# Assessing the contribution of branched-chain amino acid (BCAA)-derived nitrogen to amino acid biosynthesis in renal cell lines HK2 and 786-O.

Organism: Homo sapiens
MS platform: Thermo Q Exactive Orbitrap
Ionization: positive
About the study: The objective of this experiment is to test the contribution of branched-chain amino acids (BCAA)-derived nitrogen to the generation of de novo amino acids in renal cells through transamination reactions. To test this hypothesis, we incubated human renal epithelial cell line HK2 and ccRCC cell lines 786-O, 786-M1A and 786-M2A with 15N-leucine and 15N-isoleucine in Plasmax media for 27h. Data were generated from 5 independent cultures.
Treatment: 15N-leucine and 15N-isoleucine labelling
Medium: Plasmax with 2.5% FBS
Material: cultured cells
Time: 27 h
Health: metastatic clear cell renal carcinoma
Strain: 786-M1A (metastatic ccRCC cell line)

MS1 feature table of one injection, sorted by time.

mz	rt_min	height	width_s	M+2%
194.048	10.38	1.5e5	12	-
242.157	10.38	1.4e5	15	-
190.118	10.38	1.4e5	13	-
328.185	10.38	1.3e5	13	-
131.081	10.38	1.3e5	13	-
430.070	10.38	1.2e5	16	-
223.096	10.38	1.2e5	23	-
143.106	10.38	1.1e5	11	-
385.316	10.38	9.8e4	14	-
203.222	10.38	9.2e4	14	-
445.163	10.40	1.1e6	6	-
666.129	10.40	6.5e5	13	-
275.103	10.40	4.2e5	7	-
367.163	10.40	3.9e5	6	-
301.141	10.40	3.6e5	10	-
232.040	10.40	1.8e5	5	-
322.153	10.40	1.7e5	9	-
289.255	10.40	1.6e5	40	-
125.107	10.40	1.6e5	34	-
221.078	10.40	1.5e5	7	-
423.182	10.40	1.4e5	11	-
212.061	10.40	1.4e5	10	-
556.439	10.40	1.3e5	16	-
227.102	10.40	1.3e5	5	-
193.133	10.40	1.2e5	9	-
315.157	10.42	9.0e5	11	-
352.054	10.42	6.4e5	24	-
358.163	10.42	2.1e5	7	-
105.067	10.42	2.1e5	14	-
342.201	10.42	1.5e5	11	-
681.118	10.42	1.5e5	7	-
141.138	10.42	1.3e5	14	-
117.065	10.42	1.2e5	13	-
329.173	10.44	3.2e5	9	-
320.242	10.44	2.4e5	23	-
377.202	10.44	2.3e5	6	-
316.283	10.44	1.9e5	16	-
248.034	10.44	1.7e5	6	-
101.059	10.46	9.2e5	11	-
76.039	10.46	7.3e5	7	-
348.069	10.46	7.3e5	14	-
191.110	10.46	4.5e5	15	-
501.167	10.46	3.5e5	11	-
345.125	10.46	2.3e5	6	-
333.064	10.46	2.2e5	5	-
348.043	10.46	2.0e5	12	-
306.180	10.46	1.9e5	12	-
148.040	10.49	7.2e5	6	-
100.075	10.49	6.9e5	20	-
245.058	10.49	6.1e5	9	-
291.064	10.49	4.0e5	9	-
366.143	10.49	3.8e5	10	-
260.221	10.49	2.0e5	5	-
323.143	10.49	1.9e5	4	-
212.009	10.49	1.6e5	11	-
181.044	10.49	1.3e5	6	-
212.084	10.51	7.6e5	19	-
77.021	10.51	5.4e5	12	-
76.020	10.51	5.2e5	14	-
347.042	10.51	4.8e5	15	-
659.136	10.51	3.7e5	14	-
290.079	10.51	2.9e5	6	-
660.134	10.51	2.9e5	12	-
212.126	10.51	2.5e5	15	-
212.053	10.51	1.1e5	9	-
151.111	10.51	1.1e5	16	-
166.143	10.51	9.3e4	9	-
304.161	10.51	9.2e4	10	-
233.058	10.53	1.1e6	11	-
616.171	10.53	8.6e5	9	-
162.021	10.53	5.8e5	11	-
234.055	10.53	3.9e5	5	-
424.362	10.53	2.4e5	10	-
142.032	10.53	1.3e5	5	-
308.066	10.55	6.4e5	12	-
148.083	10.55	6.1e5	12	-
158.153	10.55	6.0e5	465	-
190.070	10.55	5.2e5	14	-
252.107	10.55	5.2e5	14	-
306.074	10.55	4.5e5	10	-
308.147	10.55	4.4e5	12	-
307.946	10.55	3.7e5	9	-
76.019	10.55	3.5e5	12	-
100.021	10.55	1.6e5	10	-
77.271	10.55	1.1e5	9	-
130.044	10.57	1.0e6	7	-
214.098	10.57	8.6e5	44	-
189.086	10.57	6.7e5	6	-
148.074	10.57	5.2e5	20	-
149.038	10.57	4.8e5	15	-
130.035	10.57	4.3e5	12	-
112.120	10.57	1.4e5	9	-
493.090	10.57	1.1e5	5	-
230.186	10.59	4.7e5	12	-
107.060	10.59	1.1e5	12	-
227.033	10.63	6.4e5	14	-
308.142	10.63	3.3e5	7	-
334.057	10.63	3.2e5	6	-
95.060	10.63	1.2e5	11	-
149.051	10.65	1.1e6	14	-
